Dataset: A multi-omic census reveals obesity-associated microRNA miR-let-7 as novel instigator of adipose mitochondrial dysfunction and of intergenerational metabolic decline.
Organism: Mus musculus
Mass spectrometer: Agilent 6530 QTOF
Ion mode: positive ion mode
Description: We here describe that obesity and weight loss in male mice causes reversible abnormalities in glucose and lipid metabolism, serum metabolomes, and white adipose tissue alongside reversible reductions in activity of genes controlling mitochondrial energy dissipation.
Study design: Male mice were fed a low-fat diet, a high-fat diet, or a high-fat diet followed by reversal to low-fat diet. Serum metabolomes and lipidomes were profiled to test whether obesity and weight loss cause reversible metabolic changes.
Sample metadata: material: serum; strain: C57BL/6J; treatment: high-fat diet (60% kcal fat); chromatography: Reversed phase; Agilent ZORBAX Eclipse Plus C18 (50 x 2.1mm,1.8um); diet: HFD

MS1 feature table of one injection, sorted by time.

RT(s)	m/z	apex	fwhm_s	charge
501	643.114	1.2e3	3	1
501	178.123	9.4e2	5	-
501	103.133	9.1e2	3	-
501	121.172	7.9e2	3	-
501	130.159	4.1e3	5	1
501	575.125	1.7e3	3	-
501	145.079	9.6e2	4	-
501	186.009	8.8e2	2	-
501	182.190	3.1e3	2	-
501	122.095	2.0e3	2	-
501	434.196	1.7e3	2	1
501	380.341	9.9e2	2	-
501	275.275	9.4e2	4	-
501	460.288	7.6e2	4	-
502	304.300	2.9e3	2	1
502	274.274	2.8e3	2	-
502	230.249	1.8e3	1	-
502	298.349	1.4e3	2	-
502	200.237	1.2e3	2	-
502	290.271	1.1e3	2	-
502	478.322	1.0e3	2	-
502	332.330	2.0e3	2	-
502	272.265	9.1e2	3	-
503	118.086	1.5e3	5	-
503	121.171	1.1e3	7	-
504	114.067	1.8e3	16	-
504	458.275	1.8e3	8	1
504	430.389	1.3e3	2	-
504	140.069	6.7e2	7	-
504	446.883	8.4e2	2	-
504	312.364	1.5e3	2	-
504	426.312	8.9e2	8	-
504	448.354	8.6e2	4	-
504	861.610	7.5e2	13	-
505	443.303	1.4e3	4	-
505	894.486	1.1e3	19	1
505	435.326	8.3e2	3	-
505	391.282	1.2e3	4	-
505	623.456	7.6e2	5	-
506	71.086	3.3e3	71	-
506	388.394	2.2e3	2	1
506	145.077	1.2e3	4	-
506	335.225	1.0e3	3	-
506	471.273	7.2e2	6	-
506	983.713	9.1e2	34	-
507	167.035	6.9e2	11	-
507	85.102	2.6e3	43	-
507	443.311	1.5e3	6	-
507	438.374	7.2e2	10	-
507	195.127	6.8e2	2	-
507	859.606	3.5e3	22	-
507	447.348	2.1e3	8	-
507	455.294	2.0e3	10	-
507	335.220	1.0e3	2	-
507	271.154	7.0e2	5	-
508	391.285	1.6e3	22	-
508	103.132	6.9e2	5	-
508	459.280	8.3e2	2	-
508	293.176	3.6e3	12	1
508	405.301	9.0e2	7	-
509	128.151	7.7e2	7	-
509	195.122	7.4e2	4	-
509	485.188	1.0e3	3	-
509	135.002	9.2e2	8	-
509	623.448	8.6e2	2	2
510	915.414	7.4e2	22	-
510	332.207	6.9e2	4	-
510	860.610	2.3e3	20	-
510	121.171	1.0e3	12	-
510	417.299	1.6e3	10	1
510	122.092	1.4e3	6	-
510	703.478	1.1e3	6	1
510	900.445	8.4e2	31	-
510	992.746	7.1e2	4	-
511	242.925	1.3e3	14	-
511	471.259	9.6e2	2	-
511	435.330	9.0e2	6	-
511	270.976	7.7e2	7	-
511	393.299	7.2e2	5	-
511	459.274	6.9e2	2	-
511	100.154	1.2e3	5	-
512	501.170	9.2e2	3	-
512	601.447	8.8e2	4	-
512	435.333	9.7e2	16	-
512	999.698	7.4e2	8	-
513	227.124	1.4e3	4	-
513	443.307	1.7e3	45	-
513	342.375	1.2e3	13	-
513	227.128	1.2e3	4	-
513	257.303	9.6e2	18	-
513	722.504	9.4e2	18	-
513	261.131	8.1e2	6	-
513	249.207	1.6e3	4	-
514	147.078	9.6e2	10	-
514	998.699	7.0e2	25	-
514	271.186	1.6e3	3	-
514	150.026	1.2e3	28	-
514	145.110	1.0e3	4	-
514	448.352	9.4e2	10	-
514	360.342	7.9e2	4	-
